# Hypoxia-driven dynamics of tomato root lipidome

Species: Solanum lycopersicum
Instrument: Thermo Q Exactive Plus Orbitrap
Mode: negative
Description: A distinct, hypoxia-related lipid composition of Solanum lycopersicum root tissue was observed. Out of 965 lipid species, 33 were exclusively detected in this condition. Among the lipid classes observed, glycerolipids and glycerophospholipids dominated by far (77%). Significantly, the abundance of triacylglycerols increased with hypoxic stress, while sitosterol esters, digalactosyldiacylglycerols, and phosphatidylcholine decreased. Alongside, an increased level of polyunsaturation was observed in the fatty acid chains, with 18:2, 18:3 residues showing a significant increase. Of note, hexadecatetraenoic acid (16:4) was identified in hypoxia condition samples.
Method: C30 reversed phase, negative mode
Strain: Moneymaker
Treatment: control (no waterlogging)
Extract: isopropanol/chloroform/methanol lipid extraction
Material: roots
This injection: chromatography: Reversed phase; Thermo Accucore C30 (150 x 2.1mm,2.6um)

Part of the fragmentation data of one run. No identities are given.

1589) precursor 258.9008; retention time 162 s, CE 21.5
99.924 5
200.858 100

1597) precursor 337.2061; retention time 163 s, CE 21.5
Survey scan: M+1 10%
70.505 100
163.033 36
246.824 72

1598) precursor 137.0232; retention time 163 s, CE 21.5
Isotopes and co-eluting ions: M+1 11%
82.917 4
92.900 5
93.033 100
95.026 5
97.941 4
137.023 89

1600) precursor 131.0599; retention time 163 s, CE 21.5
70.030 4
70.034 17
85.065 5
87.044 9
98.938 3
99.924 19
113.925 60
131.060 100

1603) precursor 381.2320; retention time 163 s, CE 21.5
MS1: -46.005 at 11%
133.947 1
162.025 2
163.033 11
166.099 1
217.043 1
218.049 1
339.074 14
363.074 1
381.232 100

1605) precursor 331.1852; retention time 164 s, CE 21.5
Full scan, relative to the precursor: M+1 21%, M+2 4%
147.055 6
162.025 6
163.033 46
240.825 1
269.202 2
303.190 26
331.185 100

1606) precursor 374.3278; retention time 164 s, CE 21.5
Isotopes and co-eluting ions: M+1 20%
56.510 18
70.768 100
78.519 17
248.875 18

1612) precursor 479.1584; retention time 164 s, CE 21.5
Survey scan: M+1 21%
69.067 41
69.072 100
141.000 87
150.001 13
163.033 88
165.978 33
166.981 12
339.074 59
381.086 25
437.147 38

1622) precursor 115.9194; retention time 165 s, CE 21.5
99.924 12
115.919 100

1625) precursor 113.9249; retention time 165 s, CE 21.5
68.994 10
69.998 10
97.930 12
113.925 100

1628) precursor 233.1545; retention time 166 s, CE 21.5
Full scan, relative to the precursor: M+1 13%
83.049 1
163.033 1
168.010 1
188.942 1
205.043 1
233.154 100

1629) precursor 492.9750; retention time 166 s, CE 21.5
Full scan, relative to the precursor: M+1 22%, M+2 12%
163.033 33
165.978 6
330.950 100
492.975 3

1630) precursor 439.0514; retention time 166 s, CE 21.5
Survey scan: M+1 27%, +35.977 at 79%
68.994 7
92.895 3
112.861 3
112.984 75
162.025 5
163.033 26
271.274 3
296.888 3
325.059 100
341.069 3

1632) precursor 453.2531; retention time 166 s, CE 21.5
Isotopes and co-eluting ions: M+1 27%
85.045 1
163.033 6
165.977 3
196.037 1
197.009 1
255.233 12
256.210 1
256.236 22
328.753 1
453.250 100

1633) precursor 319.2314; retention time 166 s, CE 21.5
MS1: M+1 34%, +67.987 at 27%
70.884 5
156.893 1
165.028 4
193.926 2
221.054 3
241.017 1
274.788 1
275.786 2
291.170 3
319.231 100

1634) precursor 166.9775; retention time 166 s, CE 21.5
57.974 1
70.947 2
135.009 1
166.981 100

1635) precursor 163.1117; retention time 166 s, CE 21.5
57.974 22
116.927 28
118.923 100
118.991 31
119.049 37
119.922 15
131.060 21
142.924 21
163.113 13

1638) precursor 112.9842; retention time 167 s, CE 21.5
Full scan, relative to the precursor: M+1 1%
68.994 100
69.035 5
112.984 9

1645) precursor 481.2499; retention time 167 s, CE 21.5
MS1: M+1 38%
112.984 1
146.047 3
163.032 13
165.028 1
165.978 4
255.233 7
256.236 11
315.980 1
341.072 1
481.250 100

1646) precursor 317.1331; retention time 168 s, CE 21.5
147.055 12
162.024 17
163.033 100
219.059 84
275.123 72
289.175 56
317.133 22

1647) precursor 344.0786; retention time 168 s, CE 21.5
99.924 29
100.932 8
115.919 19
144.922 21
149.936 6
163.032 5
193.926 4
299.096 53
316.194 4
344.078 100

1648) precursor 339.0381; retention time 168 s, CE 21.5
163.032 11
176.004 33
177.012 14
321.207 6
339.038 100

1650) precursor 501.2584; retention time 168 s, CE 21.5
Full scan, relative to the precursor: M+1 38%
131.060 5
147.055 8
163.033 100
337.059 3
501.264 2

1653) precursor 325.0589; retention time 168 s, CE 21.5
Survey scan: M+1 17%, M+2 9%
161.017 1
162.025 29
163.033 13
325.059 100

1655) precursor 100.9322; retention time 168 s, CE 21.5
99.924 24
100.925 19
100.932 100
100.963 1

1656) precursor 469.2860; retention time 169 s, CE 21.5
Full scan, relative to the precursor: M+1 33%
131.060 100
163.033 3
337.218 36
469.287 11

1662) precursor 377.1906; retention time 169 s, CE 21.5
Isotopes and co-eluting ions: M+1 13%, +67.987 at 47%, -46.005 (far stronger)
136.991 12
163.033 13
303.189 8
331.185 100

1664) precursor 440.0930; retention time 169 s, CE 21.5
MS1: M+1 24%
112.984 6
150.001 6
163.033 65
165.978 100
273.107 4
296.032 26
305.080 3
326.061 8
440.090 3

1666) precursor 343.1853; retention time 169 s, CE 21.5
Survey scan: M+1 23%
147.055 10
147.920 6
149.936 22
162.025 6
163.033 82
193.926 15
208.869 6
315.191 30
325.217 5
343.185 100

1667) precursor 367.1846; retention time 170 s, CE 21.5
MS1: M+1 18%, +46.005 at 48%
163.033 100
367.187 40

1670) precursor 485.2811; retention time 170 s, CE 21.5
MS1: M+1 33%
147.055 100
158.974 3
288.293 9
337.218 85
485.281 12

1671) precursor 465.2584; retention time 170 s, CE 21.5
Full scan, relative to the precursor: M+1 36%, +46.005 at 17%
163.033 100
165.978 2
465.262 3

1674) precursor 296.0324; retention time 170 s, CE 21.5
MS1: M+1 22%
195.138 1
264.060 1
277.217 2
278.222 1
296.032 100

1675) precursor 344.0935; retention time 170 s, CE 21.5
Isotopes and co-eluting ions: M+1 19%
99.924 61
100.932 14
115.919 45
144.922 35
149.936 12
163.033 16
164.036 12
193.926 11
299.096 100
316.195 11

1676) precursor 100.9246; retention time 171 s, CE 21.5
83.929 3
100.925 100

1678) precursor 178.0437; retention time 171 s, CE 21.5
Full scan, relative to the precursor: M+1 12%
131.060 2
134.874 9
134.987 5
145.040 6
146.048 17
150.953 3
162.025 65
163.027 1
178.044 100

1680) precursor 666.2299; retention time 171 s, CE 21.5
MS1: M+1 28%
150.001 2
163.033 5
165.978 100
328.005 81

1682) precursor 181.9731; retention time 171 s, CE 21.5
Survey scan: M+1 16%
68.994 2
112.984 13
120.129 2
134.006 10
138.869 10
139.112 7
150.001 40
181.973 100

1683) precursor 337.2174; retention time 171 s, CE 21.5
163.033 1
246.824 1
337.216 100

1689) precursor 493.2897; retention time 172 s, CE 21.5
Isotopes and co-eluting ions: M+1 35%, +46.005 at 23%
68.990 7
163.033 100
165.978 6
330.950 23
331.953 2
493.291 10

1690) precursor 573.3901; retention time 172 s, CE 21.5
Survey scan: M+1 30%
57.042 6
163.033 12
288.293 48
513.369 100

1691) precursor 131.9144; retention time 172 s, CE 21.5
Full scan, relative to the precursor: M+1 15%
99.924 6
100.932 5
115.919 100

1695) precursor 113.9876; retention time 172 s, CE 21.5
68.994 91
69.998 72
97.930 100
113.988 15

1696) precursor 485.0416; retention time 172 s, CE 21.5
147.055 100
288.293 7
337.218 84

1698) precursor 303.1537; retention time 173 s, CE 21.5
99.924 6
115.920 11
144.922 10
147.055 8
162.024 12
163.033 86
199.851 14
200.858 19
275.159 37
303.154 100

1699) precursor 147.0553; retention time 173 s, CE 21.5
90.922 17
90.932 54
91.930 34
93.946 33
100.924 22
102.931 31
102.947 11
115.920 26
117.917 100
147.055 36

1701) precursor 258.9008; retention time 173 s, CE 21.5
99.924 5
200.858 100

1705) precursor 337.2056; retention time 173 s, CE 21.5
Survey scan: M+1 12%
337.217 100

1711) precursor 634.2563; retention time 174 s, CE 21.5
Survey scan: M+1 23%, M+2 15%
150.001 13
163.033 12
164.036 3
165.978 100

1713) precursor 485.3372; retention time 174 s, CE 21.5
147.055 100
288.293 7
337.218 84

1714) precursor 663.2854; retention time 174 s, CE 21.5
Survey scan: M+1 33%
112.984 5
158.974 4
162.026 3
163.032 11
165.978 7
194.010 6
325.059 100
326.062 2
327.055 3
496.283 5

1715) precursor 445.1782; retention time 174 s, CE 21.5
68.994 10
99.925 2
107.032 2
112.984 100
124.119 3
163.033 14
305.726 3
361.392 2
390.292 2
400.189 4

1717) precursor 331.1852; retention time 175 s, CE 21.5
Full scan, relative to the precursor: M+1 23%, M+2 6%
147.055 8
162.024 6
163.033 45
269.202 2
303.190 28
331.185 100

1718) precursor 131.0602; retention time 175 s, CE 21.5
85.064 3
87.044 7
98.938 4
99.924 20
113.925 73
131.060 100

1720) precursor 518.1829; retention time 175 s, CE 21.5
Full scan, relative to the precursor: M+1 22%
150.001 16
163.033 10
164.035 2
165.978 100
351.197 29

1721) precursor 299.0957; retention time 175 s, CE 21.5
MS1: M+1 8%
99.924 3
100.932 1
115.919 2
116.927 18
163.033 1
199.851 1
240.824 1
255.105 3
287.095 2
299.096 100

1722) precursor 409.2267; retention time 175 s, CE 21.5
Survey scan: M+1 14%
80.992 1
94.923 1
152.985 9
163.032 7
184.001 1
217.172 1
255.233 18
310.049 3
311.051 7
409.227 100

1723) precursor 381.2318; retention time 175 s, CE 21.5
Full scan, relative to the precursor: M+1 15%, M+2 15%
162.025 2
163.033 30
217.044 4
218.051 1
293.087 2
339.075 33
352.290 1
353.207 1
363.076 2
381.233 100

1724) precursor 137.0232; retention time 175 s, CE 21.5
70.036 41
93.033 100
94.068 4
131.973 4
137.023 92

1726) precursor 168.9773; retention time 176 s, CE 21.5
125.060 1
125.096 16
168.977 100
